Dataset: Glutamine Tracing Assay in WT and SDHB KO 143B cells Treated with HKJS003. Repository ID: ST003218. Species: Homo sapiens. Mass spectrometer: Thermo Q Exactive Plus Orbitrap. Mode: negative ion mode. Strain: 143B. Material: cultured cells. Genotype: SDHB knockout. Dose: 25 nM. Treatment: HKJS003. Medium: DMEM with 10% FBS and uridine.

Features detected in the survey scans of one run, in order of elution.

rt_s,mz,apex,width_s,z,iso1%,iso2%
455,197.957,2.7e5,14,-,-,-
455,239.105,1.8e5,16,-,-,-
455,275.935,1.2e5,19,-,-,-
455,288.877,1.2e5,10,-,-,-
455,223.074,1.0e5,3,-,-,-
455,155.035,9.9e4,6,-,-,-
455,320.092,9.8e4,12,-,-,-
455,126.030,9.2e4,64,-,-,-
455,269.116,8.2e4,4,-,-,-
455,267.100,7.9e4,6,-,-,-
455,365.889,6.4e4,12,-,-,-
455,133.045,5.7e4,6,-,-,-
455,307.073,5.5e4,19,-,-,-
455,440.873,5.3e4,16,-,-,-
455,249.024,5.3e4,14,-,-,-
455,252.066,5.1e4,4,-,-,-
455,442.867,5.1e4,13,-,-,-
455,308.127,4.9e4,3,-,-,-
455,296.127,4.7e4,3,-,-,-
455,225.054,4.7e4,10,-,-,-
456,310.902,1.8e5,15,-,-,-
456,292.892,1.4e5,14,-,-,-
456,253.942,7.8e4,13,-,-,-
456,380.906,7.2e4,16,-,-,-
456,242.961,5.6e4,12,-,-,-
457,313.909,2.6e5,19,-,-,-
457,254.939,1.8e5,15,-,-,-
457,108.901,1.6e5,22,-,-,-
457,110.898,1.3e5,17,-,-,-
457,199.953,1.3e5,16,-,-,-
457,286.049,1.2e5,7,-,-,-
457,146.866,1.0e5,14,-,-,-
457,335.902,1.0e5,17,-,-,-
457,348.888,1.0e5,13,-,-,-
457,328.925,1.0e5,13,-,-,-
457,200.951,9.9e4,12,-,-,-
457,251.945,9.4e4,16,-,-,-
457,70.945,7.8e4,13,-,-,-
457,72.942,7.8e4,14,-,-,-
457,236.928,7.4e4,14,-,-,-
457,180.859,6.8e4,19,-,-,-
457,288.121,6.0e4,13,-,-,-
457,311.042,5.4e4,12,-,-,-
457,279.048,5.2e4,9,-,-,-
457,233.934,5.0e4,13,-,-,-
457,286.880,1.0e5,10,-,-,-
457,348.087,8.7e4,13,-,-,-
458,364.889,2.3e5,15,-,-,-
458,161.056,1.9e5,14,-,-,-
458,234.931,1.8e5,17,-,-,-
458,312.091,1.4e5,16,-,-,-
458,370.869,1.1e5,13,-,-,-
458,260.918,8.6e4,17,-,-,-
458,346.879,5.9e4,16,-,-,-
458,311.902,4.8e4,13,-,-,-
460,155.910,2.9e5,17,-,-,-
460,346.891,2.8e5,13,-,-,-
460,311.912,2.6e5,19,-,-,-
460,311.094,2.0e5,17,-,-,-
460,134.883,1.9e5,14,-,-,-
460,176.056,1.6e5,9,-,-,-
460,270.798,1.5e5,22,-,-,-
460,154.946,1.4e5,20,-,-,-
460,175.072,1.1e5,6,-,-,-
460,396.865,8.9e4,15,-,-,-
460,356.916,6.4e4,14,-,-,-
460,306.077,2.6e5,17,-,-,-
460,233.924,1.9e5,19,-,-,-
460,266.804,1.3e5,20,-,-,-
460,234.922,1.2e5,18,-,-,-
460,358.126,8.4e4,14,-,-,-
460,315.905,7.0e4,17,-,-,-
460,304.016,6.1e4,19,-,-,-
461,326.065,3.1e5,8,-,-,-
461,152.883,2.8e5,23,-,-,-
461,160.061,2.4e5,13,-,-,-
461,123.019,2.4e5,14,-,-,-
461,228.089,2.4e5,7,-,-,-
461,268.801,2.3e5,19,-,-,-
461,318.010,2.3e5,6,-,-,-
461,287.912,1.9e5,19,-,-,-
461,282.034,1.9e5,6,-,-,-
461,88.003,1.9e5,22,-,-,-
461,140.046,1.6e5,32,-,-,-
461,165.077,1.6e5,31,-,-,-
461,174.078,1.6e5,9,-,-,-
461,243.100,1.5e5,8,-,-,-
461,211.931,1.5e5,6,-,-,-
461,204.089,1.4e5,9,-,-,-
461,211.973,1.4e5,6,-,-,-
461,104.024,1.3e5,17,-,-,-
461,137.046,1.3e5,39,-,-,-
461,247.041,1.3e5,12,-,-,-
461,176.046,1.2e5,7,-,-,-
461,226.073,1.2e5,7,-,-,-
461,209.094,1.2e5,9,-,-,-
461,147.030,1.1e5,7,-,-,-
461,158.035,1.1e5,6,-,-,-
461,250.093,1.1e5,6,-,-,-
461,360.011,1.1e5,6,-,-,-
461,328.169,1.1e5,7,1,18,-
461,148.062,1.1e5,7,-,-,-
461,366.886,1.1e5,16,-,-,-
461,146.862,1.1e5,22,-,-,-
461,208.845,1.1e5,7,-,-,-
461,242.104,1.1e5,13,-,-,-
461,102.018,1.1e5,10,-,-,-
461,268.902,1.1e5,20,-,-,-
461,328.062,1.1e5,9,-,-,-
461,121.032,1.0e5,13,-,-,-
461,135.019,1.0e5,6,-,-,-
461,231.099,9.9e4,5,-,-,-
461,105.018,9.3e4,27,-,-,-
461,154.880,9.2e4,20,-,-,-
461,156.041,9.1e4,9,-,-,-
461,162.030,8.5e4,6,-,-,-
461,219.088,7.7e4,6,-,-,-
461,266.116,7.6e4,10,-,-,-
461,343.051,7.5e4,7,-,-,-
461,246.100,7.1e4,9,-,-,-
461,239.069,6.9e4,6,-,-,-
461,290.906,6.4e4,19,-,-,-
461,187.073,6.2e4,6,-,-,-
461,438.985,6.1e4,6,-,-,-
461,259.095,6.0e4,4,-,-,-
461,212.057,5.9e4,6,-,-,-
461,272.795,5.9e4,19,-,-,-
461,221.067,5.8e4,6,-,-,-
461,306.013,5.6e4,4,-,-,-
461,270.899,5.5e4,12,-,-,-
461,412.073,5.5e4,4,-,-,-
461,371.125,5.4e4,9,-,-,-
461,245.125,5.1e4,4,-,-,-
461,236.078,5.0e4,6,-,-,-
461,397.159,4.9e4,20,-,-,-
463,207.088,3.3e5,10,-,-,-
463,132.867,2.6e5,32,-,-,-
463,117.018,2.0e5,24,-,-,-
463,208.085,1.7e5,10,-,-,-
463,239.077,1.5e5,18,-,-,-
463,192.066,1.3e5,29,-,-,-
463,142.050,1.2e5,26,-,-,-
463,218.104,1.2e5,36,-,-,-
463,187.097,1.1e5,30,-,-,-
463,155.035,1.1e5,6,-,-,-
463,142.040,1.0e5,14,-,-,-
463,112.998,1.0e5,19,-,-,-
463,329.153,9.0e4,7,-,-,-
463,203.057,8.1e4,6,-,-,-
463,167.057,7.7e4,13,-,-,-
463,245.924,7.1e4,4,-,-,-
463,170.832,7.1e4,6,-,-,-
463,113.060,6.6e4,16,-,-,-
463,260.980,5.0e4,3,-,-,-
463,248.919,1.3e5,7,-,-,-
463,368.125,4.9e4,10,-,-,-
464,183.067,1.9e5,27,-,-,-
464,134.864,1.8e5,20,-,-,-
464,169.833,1.6e5,6,-,-,-
464,158.081,1.5e5,19,-,-,-
464,149.035,9.0e4,12,-,-,-
464,132.039,8.1e4,7,-,-,-
464,129.018,7.8e4,7,-,-,-
464,144.066,7.6e4,25,-,-,-
464,238.109,6.6e4,26,-,-,-
464,99.008,5.6e4,7,-,-,-
464,229.072,5.1e4,6,-,-,-
464,369.121,1.8e5,11,1,12,-
465,246.922,2.1e5,7,-,-,-
465,119.946,1.1e5,7,-,-,-
465,295.055,8.1e4,6,-,-,-
465,155.045,6.6e4,10,-,-,-
465,153.091,5.8e4,6,-,-,-
465,233.968,5.3e4,4,-,-,-
466,329.006,4.6e4,7,-,-,-
467,178.006,2.5e5,9,-,-,-
467,293.010,1.7e5,9,-,-,-
467,131.070,8.6e4,36,-,-,-
467,295.007,6.5e4,9,-,-,-
468,317.050,1.3e5,4,-,-,-
468,110.975,8.6e4,16,-,-,-
468,119.072,7.3e4,6,-,-,-
468,159.102,6.9e4,17,-,-,-
468,330.004,6.6e4,9,-,-,-
468,194.905,5.9e4,7,-,-,-
468,213.149,5.7e4,9,-,-,-
468,185.111,5.3e4,7,-,-,-
469,505.249,6.2e4,14,-,-,-
470,184.062,2.6e5,20,-,-,-
470,94.003,2.2e5,4,-,-,-
470,135.055,2.1e5,21,-,-,-
470,196.062,2.0e5,7,-,-,-
470,212.094,1.9e5,6,-,-,-
470,211.073,1.8e5,4,-,-,-
470,159.030,1.7e5,4,-,-,-
470,134.071,1.7e5,14,-,-,-
470,147.030,1.7e5,11,-,-,-
470,135.030,1.6e5,7,-,-,-
470,116.927,1.5e5,14,-,-,-
470,191.057,1.5e5,13,-,-,-
